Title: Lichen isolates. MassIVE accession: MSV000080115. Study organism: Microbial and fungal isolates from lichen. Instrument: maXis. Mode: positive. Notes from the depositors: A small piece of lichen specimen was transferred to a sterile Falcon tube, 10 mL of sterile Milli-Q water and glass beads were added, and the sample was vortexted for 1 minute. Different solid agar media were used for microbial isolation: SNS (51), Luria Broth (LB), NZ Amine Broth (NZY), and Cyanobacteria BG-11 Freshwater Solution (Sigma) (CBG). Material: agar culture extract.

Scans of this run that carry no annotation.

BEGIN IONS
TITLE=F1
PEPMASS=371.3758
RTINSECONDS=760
123.1154 7
156.8824 7
263.7898 11
267.9010 7
268.1649 7
268.2621 100
269.2679 23
270.2777 7
282.2770 5
324.7999 7
325.8301 8
329.2518 7
END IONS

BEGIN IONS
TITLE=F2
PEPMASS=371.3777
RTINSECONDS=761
49.0094 12
97.1007 6
177.1161 5
265.9857 7
268.2202 6
268.2604 100
269.2651 12
270.2705 10
284.2711 5
310.8884 7
313.8924 9
321.2443 6
323.1841 6
369.2453 6
369.3923 7
END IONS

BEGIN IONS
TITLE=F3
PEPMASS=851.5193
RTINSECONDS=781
224.2023 5
303.1232 6
323.6676 5
339.0744 5
428.2419 6
436.1609 5
437.1920 100
437.7708 5
437.8083 5
438.1984 44
439.1627 5
439.2015 10
442.0033 5
498.7454 6
589.5224 5
596.1805 4
715.9233 6
770.6830 4
END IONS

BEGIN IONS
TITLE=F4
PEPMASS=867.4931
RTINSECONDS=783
311.2561 9
452.2797 8
453.1672 100
454.1685 47
455.1699 17
END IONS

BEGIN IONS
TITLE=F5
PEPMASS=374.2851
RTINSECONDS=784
176.0133 30
234.0276 49
238.7858 37
239.1673 34
252.2814 31
260.2407 35
274.2509 37
331.3602 34
334.0246 39
339.1985 37
340.2220 44
341.1771 32
349.7289 33
356.2188 100
357.2260 76
358.2209 38
371.0388 29
372.3453 66
END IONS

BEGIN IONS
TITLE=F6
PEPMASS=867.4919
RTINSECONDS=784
311.2563 5
437.1991 4
452.2747 6
453.1658 100
454.1706 38
455.1702 14
END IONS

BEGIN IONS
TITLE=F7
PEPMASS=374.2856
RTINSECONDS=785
104.9627 30
145.9828 12
215.8972 11
252.2671 16
259.2388 18
260.2379 12
266.9924 10
273.9046 10
296.9827 13
338.2642 12
339.1962 28
340.1965 15
355.0898 11
356.2221 100
357.2264 38
357.3622 12
358.2469 13
372.3553 12
END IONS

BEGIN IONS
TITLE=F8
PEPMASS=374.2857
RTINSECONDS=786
88.0499 14
111.1183 13
145.9846 13
252.2676 20
259.2386 44
268.2721 17
274.2477 13
275.2317 14
310.9653 13
318.2937 17
321.3082 13
339.1960 43
340.2181 14
350.3431 14
356.2213 100
357.2190 26
358.2186 17
363.3353 14
END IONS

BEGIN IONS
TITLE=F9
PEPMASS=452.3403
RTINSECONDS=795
121.0954 6
135.1269 4
136.0404 4
137.1325 4
198.0521 8
216.0668 8
237.2222 8
245.9400 4
280.2678 7
304.0041 4
311.2573 100
312.2641 26
313.2639 7
391.2272 12
410.2562 4
434.2657 24
435.2719 5
436.2858 5
END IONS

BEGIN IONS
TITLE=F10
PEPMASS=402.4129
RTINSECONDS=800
49.0665 7
188.0818 6
197.0932 5
198.1115 5
255.8661 6
282.8770 5
282.9774 5
283.2617 100
284.2663 21
307.0994 6
307.8745 5
310.1134 5
314.9158 6
335.7256 6
346.1801 5
365.3300 8
377.2791 6
400.3295 5
END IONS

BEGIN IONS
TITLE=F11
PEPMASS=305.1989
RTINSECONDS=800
106.8697 96
156.0028 56
189.1697 73
222.1177 83
263.8866 79
283.8720 75
286.0423 100
286.9012 75
END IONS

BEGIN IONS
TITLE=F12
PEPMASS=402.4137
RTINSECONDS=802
95.0855 5
230.1167 4
283.2622 100
284.2673 27
301.7592 5
390.9301 4
400.2080 4
END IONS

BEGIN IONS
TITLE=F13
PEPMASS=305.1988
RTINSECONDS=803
125.9981 49
172.9899 79
229.9806 62
237.8977 48
239.1579 100
242.0876 65
245.8988 43
265.8913 69
286.9346 53
292.1021 52
302.9219 48
303.1413 56
303.2334 56
END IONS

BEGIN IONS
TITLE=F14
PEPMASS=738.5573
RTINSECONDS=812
130.0900 7
213.1982 9
233.1092 9
302.8700 7
324.2520 5
437.1280 8
437.1924 100
437.3845 7
438.1935 32
439.1981 13
450.9895 8
453.1995 7
574.6374 7
581.6525 6
616.4672 7
679.2155 8
696.8020 7
734.5142 7
END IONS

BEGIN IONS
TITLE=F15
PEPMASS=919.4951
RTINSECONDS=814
179.9664 38
305.9910 38
346.0608 55
360.0646 50
376.0229 38
395.0599 36
408.0606 36
437.1951 35
445.3051 36
463.3014 35
491.9623 51
515.2292 55
677.9594 36
678.0230 37
737.1903 42
789.9898 100
871.1683 39
877.8776 38
END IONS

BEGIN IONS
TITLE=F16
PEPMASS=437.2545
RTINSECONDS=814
128.1538 72
163.0535 53
167.0600 56
169.0491 60
205.1984 75
207.1530 63
224.0758 83
283.1873 64
303.1227 97
333.0749 63
366.3831 69
373.0760 55
394.8814 55
409.6577 63
416.1686 64
421.1666 73
430.6567 57
434.3555 100
END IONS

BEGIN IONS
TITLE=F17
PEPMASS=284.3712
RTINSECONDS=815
133.0847 69
173.1334 80
199.9892 75
210.9484 67
219.1372 75
223.1295 75
252.2110 78
273.7690 100
END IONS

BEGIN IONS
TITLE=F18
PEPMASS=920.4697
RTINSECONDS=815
155.9086 64
215.1021 73
246.9229 76
305.9593 80
310.0282 57
311.0137 55
320.0030 57
352.0205 79
352.9995 57
422.0437 56
461.3081 61
512.2469 60
516.2274 67
677.8187 57
687.9756 60
779.5781 69
789.9930 100
918.3428 67
END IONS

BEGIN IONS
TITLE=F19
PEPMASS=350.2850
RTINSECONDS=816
111.0679 54
139.9958 70
147.0092 51
149.1330 64
181.0252 58
181.1002 69
233.2272 93
236.1109 61
237.8576 51
250.2619 55
268.2660 100
269.2636 57
294.9727 61
295.3044 64
323.1118 54
332.2236 65
333.2316 65
335.0032 64
END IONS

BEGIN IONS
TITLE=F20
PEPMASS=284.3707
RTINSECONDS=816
104.9361 94
109.0967 78
118.9139 69
120.0819 88
144.1422 69
201.9955 69
207.9016 71
229.2114 100
243.8929 80
245.1470 77
268.2750 82
END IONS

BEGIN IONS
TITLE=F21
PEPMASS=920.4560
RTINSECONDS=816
152.9534 43
274.9990 39
279.0235 43
281.9600 41
337.0352 44
392.0345 75
403.0205 48
407.0683 48
418.0917 59
445.3114 50
446.3052 46
463.3069 74
677.9706 64
699.1086 46
750.7993 46
789.9947 100
869.1136 44
873.6254 43
END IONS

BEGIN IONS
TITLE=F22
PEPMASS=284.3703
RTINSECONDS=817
73.8994 90
105.0585 100
128.0774 81
134.0901 96
137.1354 73
148.1722 76
169.0572 82
170.1587 98
197.9739 52
234.0425 75
237.8208 52
266.1053 64
266.1864 58
END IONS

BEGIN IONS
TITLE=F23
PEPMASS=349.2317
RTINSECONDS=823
86.9941 70
150.0190 86
163.0715 86
177.1687 91
218.0959 88
221.8682 64
240.2701 73
250.2562 46
282.8999 100
287.1232 79
305.1840 88
338.9818 86
END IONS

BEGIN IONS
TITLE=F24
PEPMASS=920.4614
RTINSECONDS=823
181.0708 55
265.0609 57
277.7784 57
282.8497 70
318.9933 62
349.0997 54
352.0435 62
361.0321 54
429.0400 61
464.3239 61
465.3312 100
563.9854 58
776.1270 81
778.9127 61
789.9744 58
861.1412 59
903.3329 55
908.8143 55
END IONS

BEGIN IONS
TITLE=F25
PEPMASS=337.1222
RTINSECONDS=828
173.1363 100
236.1664 70
240.1714 70
247.0297 68
266.1767 82
271.1644 72
280.1184 67
301.6895 79
303.2674 72
333.9259 77
335.1920 75
335.3020 68
END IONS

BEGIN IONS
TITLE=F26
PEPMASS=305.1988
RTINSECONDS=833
147.0987 38
149.0239 100
149.1089 44
160.9414 45
189.8819 39
190.8621 39
233.8510 38
244.8701 38
246.9019 38
261.2195 36
264.2615 38
264.8928 35
275.2007 36
280.8634 49
281.1722 52
285.8976 49
303.0291 47
303.1322 100
END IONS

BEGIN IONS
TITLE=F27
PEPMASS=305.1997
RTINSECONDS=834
84.0404 39
102.0933 42
172.8605 38
183.0472 36
226.8704 32
245.8768 41
263.9184 42
285.0228 39
302.3744 47
303.1432 100
END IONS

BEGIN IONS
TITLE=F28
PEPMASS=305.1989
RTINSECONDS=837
65.0507 49
77.9851 40
98.0461 46
122.0551 46
140.8330 36
149.0212 44
165.1595 36
169.1761 37
179.8890 35
239.1669 48
241.1609 36
245.8829 39
255.7605 37
263.9001 37
272.7397 47
280.8549 44
302.9039 37
303.1379 100
END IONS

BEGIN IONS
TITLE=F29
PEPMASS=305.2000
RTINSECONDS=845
104.9910 59
125.0568 73
125.8392 65
151.1862 79
171.1203 60
173.1046 56
185.9609 68
201.9358 60
211.9439 73
239.1449 60
239.9242 73
248.8562 56
257.0954 63
262.8585 62
265.9067 78
297.2393 81
302.9415 57
303.1425 100
END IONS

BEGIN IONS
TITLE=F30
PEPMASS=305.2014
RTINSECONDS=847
87.0275 69
121.9430 74
123.9843 75
194.1976 66
201.9502 62
207.0530 61
237.8759 59
241.1406 61
261.1386 92
286.8633 100
289.0585 61
303.1353 49
END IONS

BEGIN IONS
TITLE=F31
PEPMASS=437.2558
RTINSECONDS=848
100.0744 80
123.0797 73
157.1438 69
181.1001 68
212.2166 81
217.1005 83
224.7827 85
245.0597 71
287.7236 76
293.1604 100
293.7093 68
303.1187 78
319.7720 69
359.2945 75
383.3189 73
390.1268 78
393.2779 76
435.2330 76
END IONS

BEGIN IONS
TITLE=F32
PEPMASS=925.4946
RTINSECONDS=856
235.0994 10
239.9825 7
241.0133 7
247.9995 11
251.1655 8
266.0979 8
330.0485 8
456.6598 15
465.2309 8
629.6979 7
737.7123 9
765.1412 10
789.9966 10
888.6100 8
905.7240 9
922.0089 100
922.1178 8
923.0063 43
END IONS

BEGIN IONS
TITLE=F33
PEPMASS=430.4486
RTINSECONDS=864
111.1171 6
143.1092 6
145.1041 8
184.1147 8
226.9582 6
239.2312 7
299.3017 6
304.1935 9
310.8593 6
311.2948 100
312.2987 17
313.2915 7
322.3106 7
329.1313 7
339.1352 7
352.1961 7
384.2719 9
393.1749 7
END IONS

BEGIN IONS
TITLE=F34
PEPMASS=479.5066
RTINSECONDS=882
225.1359 40
319.8033 36
321.3252 100
322.3314 48
323.3292 50
326.0547 43
368.0492 50
405.3544 36
409.7861 36
419.2634 44
421.3034 36
421.3550 49
421.4169 44
424.3440 42
446.8970 43
461.4307 61
462.4184 46
463.4599 42
END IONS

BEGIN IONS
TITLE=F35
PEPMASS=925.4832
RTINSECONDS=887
195.2220 8
237.2283 8
357.0302 8
427.0312 8
473.3062 9
475.3168 11
717.4326 8
736.3893 10
789.9812 11
792.1806 8
841.6973 9
864.8223 8
907.3567 8
921.6036 9
921.8021 11
922.0162 100
923.0204 29
923.3165 14
END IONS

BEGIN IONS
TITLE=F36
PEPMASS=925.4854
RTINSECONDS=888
190.9355 10
271.2879 9
367.0327 9
401.0486 10
421.1846 10
474.0462 10
537.2220 8
677.9942 14
751.2875 9
789.9979 16
808.0203 8
839.3420 9
845.3535 10
846.3563 10
890.3368 8
920.7711 10
922.0072 100
923.0049 42
END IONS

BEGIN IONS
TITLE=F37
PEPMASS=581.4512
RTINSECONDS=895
162.9130 100
171.0519 62
216.9146 71
259.1118 69
263.3255 86
266.8671 62
307.1182 62
320.8459 66
443.3519 71
491.9595 60
493.2317 62
521.4473 64
570.7941 60
578.5275 78
579.4805 67
END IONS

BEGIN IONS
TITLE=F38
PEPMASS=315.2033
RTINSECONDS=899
73.8751 100
79.9922 83
153.0881 83
171.0078 65
173.1197 68
181.9385 58
197.0051 88
199.1478 58
219.1717 55
230.7434 59
259.1729 58
274.8953 67
282.2694 56
295.1627 64
312.3582 56
312.7382 95
313.1642 73
313.2548 79
END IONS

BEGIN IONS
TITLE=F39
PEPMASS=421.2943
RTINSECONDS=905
146.9815 28
203.0370 30
205.0318 29
206.8739 28
216.9640 43
218.9001 37
221.0534 33
256.1628 30
260.2337 37
301.1480 29
319.1399 28
321.1567 40
324.1583 33
377.2052 34
397.7234 33
415.1150 29
419.1023 33
419.1814 100
END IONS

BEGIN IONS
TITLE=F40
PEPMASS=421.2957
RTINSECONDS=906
90.9749 44
146.9826 40
150.0274 48
151.0432 40
158.9538 40
173.9971 40
203.0359 44
221.0421 40
296.2053 43
307.8760 40
324.1866 42
336.8568 40
337.1491 43
341.2020 42
344.9221 40
373.2192 41
419.1385 43
419.1827 100
END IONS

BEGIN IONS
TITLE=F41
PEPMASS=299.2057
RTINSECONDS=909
102.0543 80
109.1000 64
139.0074 58
142.0081 70
166.1957 51
184.8885 61
187.1005 57
226.9704 61
230.1959 47
239.1668 100
257.2453 43
259.1561 47
259.7427 62
265.1365 68
283.1685 54
284.2581 53
297.1447 67
END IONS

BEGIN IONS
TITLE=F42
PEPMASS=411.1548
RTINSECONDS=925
101.0573 65
132.9779 65
199.8298 67
208.1951 74
276.9302 89
280.7119 67
305.2745 100
312.7365 87
315.1367 78
335.9547 76
338.2750 74
354.3286 80
END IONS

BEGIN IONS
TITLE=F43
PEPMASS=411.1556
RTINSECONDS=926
83.8791 86
163.8307 100
247.2493 95
251.8298 85
270.2645 73
273.8787 73
283.1984 73
290.7908 81
298.7004 73
301.0404 73
320.8340 83
322.1543 76
350.9989 71
374.0614 81
375.9576 76
389.1253 75
399.7256 83
409.2556 86
END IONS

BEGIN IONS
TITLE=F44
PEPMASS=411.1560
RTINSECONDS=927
158.8135 100
223.9313 85
236.9939 80
248.1737 90
249.9986 83
257.3012 82
258.1382 82
264.0552 82
266.8210 87
291.7967 97
301.1445 95
312.1392 80
336.0540 87
347.0287 95
351.8949 80
399.6705 82
404.4112 100
409.3136 83
END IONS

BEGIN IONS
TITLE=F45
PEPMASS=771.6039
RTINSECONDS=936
157.8096 75
204.0813 77
236.9146 100
265.9671 77
266.1164 77
301.1380 70
318.8738 68
337.1170 72
338.1153 74
339.1480 74
408.2188 81
430.9268 79
507.2835 72
582.7999 96
668.8759 75
738.9799 85
748.0266 77
769.5433 98
END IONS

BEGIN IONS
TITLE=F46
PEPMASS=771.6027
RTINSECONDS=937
108.9298 49
171.0517 51
279.1380 45
329.2415 47
430.9105 57
443.2551 58
498.9093 100
516.9982 77
590.5173 47
601.9370 51
635.7831 45
685.3905 53
686.4069 46
708.9575 76
713.7400 49
723.1658 74
754.8733 54
768.5223 46
END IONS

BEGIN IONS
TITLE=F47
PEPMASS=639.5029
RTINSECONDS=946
132.9659 57
155.0745 41
158.9631 39
228.0634 41
252.8707 52
275.0204 40
289.1278 48
321.2272 39
345.9068 39
347.1628 41
388.3614 47
433.9856 46
464.2983 39
541.9914 39
553.2878 65
555.3046 48
604.3369 39
639.5056 100
END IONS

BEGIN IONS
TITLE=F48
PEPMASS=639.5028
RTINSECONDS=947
158.9614 75
202.0817 91
250.8523 73
272.0216 82
287.1496 73
288.1538 95
332.2380 100
347.0882 76
375.1794 84
510.8933 78
514.3584 80
515.5507 98
542.2596 89
562.0402 89
608.3646 96
630.6393 96
637.3943 80
637.5374 91
END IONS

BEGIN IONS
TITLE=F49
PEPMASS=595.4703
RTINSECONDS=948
118.0921 44
183.0999 44
188.0830 44
226.9469 84
243.1214 91
252.8684 54
298.2988 47
301.1348 100
346.1292 46
453.3600 99
469.2333 46
502.1646 47
509.2815 79
523.2964 57
530.2415 59
567.2241 47
586.2696 45
590.1938 48
END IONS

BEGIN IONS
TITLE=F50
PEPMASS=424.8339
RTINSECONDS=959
170.0738 87
219.1175 80
221.9073 100
226.2418 80
322.1469 83
324.2507 78
324.3294 59
329.2005 96
357.1401 80
357.2530 76
370.1876 96
371.1608 91
375.0318 96
411.1780 76
418.1647 98
422.2894 83
END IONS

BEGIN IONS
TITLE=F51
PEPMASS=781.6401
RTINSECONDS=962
146.9865 85
184.0652 100
281.9415 78
328.1303 72
353.2221 69
362.9381 83
391.2220 85
511.8075 91
533.4677 82
559.3547 78
601.5174 65
612.7468 65
704.2706 82
711.8699 78
746.1121 67
779.4931 65
END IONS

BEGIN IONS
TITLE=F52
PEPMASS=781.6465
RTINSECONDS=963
208.0006 68
226.9526 91
299.2621 85
337.1460 70
425.9876 72
459.2899 74
508.5974 85
557.5670 100
579.1827 81
615.2910 85
647.8174 74
664.8565 74
667.0135 70
690.6939 74
707.7971 94
717.7856 94
779.0265 81
779.5790 75
END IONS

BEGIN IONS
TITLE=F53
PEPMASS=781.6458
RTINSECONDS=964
53.0325 73
129.9821 73
162.0502 65
302.9225 72
331.1797 67
347.7783 65
392.7858 67
461.0958 70
473.1046 63
567.1426 73
627.1028 68
635.8729 62
711.0994 63
720.1927 62
728.3176 62
732.8361 73
737.1957 63
779.6721 100
END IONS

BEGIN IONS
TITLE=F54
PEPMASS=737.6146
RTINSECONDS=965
133.0633 69
158.9566 74
197.9752 76
226.9580 78
238.9560 100
307.2085 72
307.8367 69
354.3224 100
361.2337 79
465.2033 81
481.7975 84
527.9747 78
534.2996 69
566.8916 95
624.7560 76
654.0629 69
660.1286 90
666.0015 81
END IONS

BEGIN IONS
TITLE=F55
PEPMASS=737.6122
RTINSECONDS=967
107.9679 59
124.0476 85
226.9541 71
315.7323 80
322.9875 86
340.1634 61
347.1917 68
377.2133 78
436.9833 59
455.3082 100
537.9162 66
583.6063 81
635.0094 88
643.4526 66
664.4915 66
733.5575 64
734.4114 81
734.9056 73
END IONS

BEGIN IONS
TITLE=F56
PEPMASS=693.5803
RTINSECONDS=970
117.0925 80
164.9305 76
232.9789 88
266.1612 66
319.2285 78
349.1968 69
352.8808 88
371.1689 76
393.2902 71
413.2676 100
495.9210 81
551.5003 73
552.4929 78
625.3867 68
658.3848 68
660.9098 68
691.2262 76
691.4668 97
END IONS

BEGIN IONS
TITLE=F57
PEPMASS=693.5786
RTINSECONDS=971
226.9488 62
231.1237 78
299.9816 73
353.0156 73
477.2296 87
486.7632 65
498.8862 65
501.0800 65
509.0636 76
522.2733 73
537.9069 79
570.4787 87
621.2828 100
621.7492 71
647.7608 65
658.3698 65
672.4649 68
673.6234 63
END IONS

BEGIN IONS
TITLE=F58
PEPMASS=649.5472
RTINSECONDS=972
158.9615 88
218.9148 98
227.9489 76
250.8805 90
306.2427 96
306.8979 100
308.9233 86
332.2197 80
345.1960 76
362.9450 98
366.2664 84
448.5453 88
456.3131 76
590.5551 90
593.8193 88
625.4470 82
628.7213 96
629.3053 78
END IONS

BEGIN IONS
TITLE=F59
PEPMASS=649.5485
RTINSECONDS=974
139.9167 95
194.0960 77
223.1247 95
226.9502 91
236.8588 82
240.9005 89
321.2120 95
331.1608 86
350.8834 93
357.0727 79
400.1038 86
446.8940 100
495.8853 88
512.3508 79
551.3004 88
568.6306 79
616.2969 88
647.2487 98
END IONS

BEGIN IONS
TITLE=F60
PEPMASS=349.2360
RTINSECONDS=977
56.9922 67
182.1660 74
219.0648 79
237.0915 84
237.8738 96
246.0770 67
282.1045 89
301.2202 82
308.1714 100
330.2128 74
334.6761 86
347.2350 60
END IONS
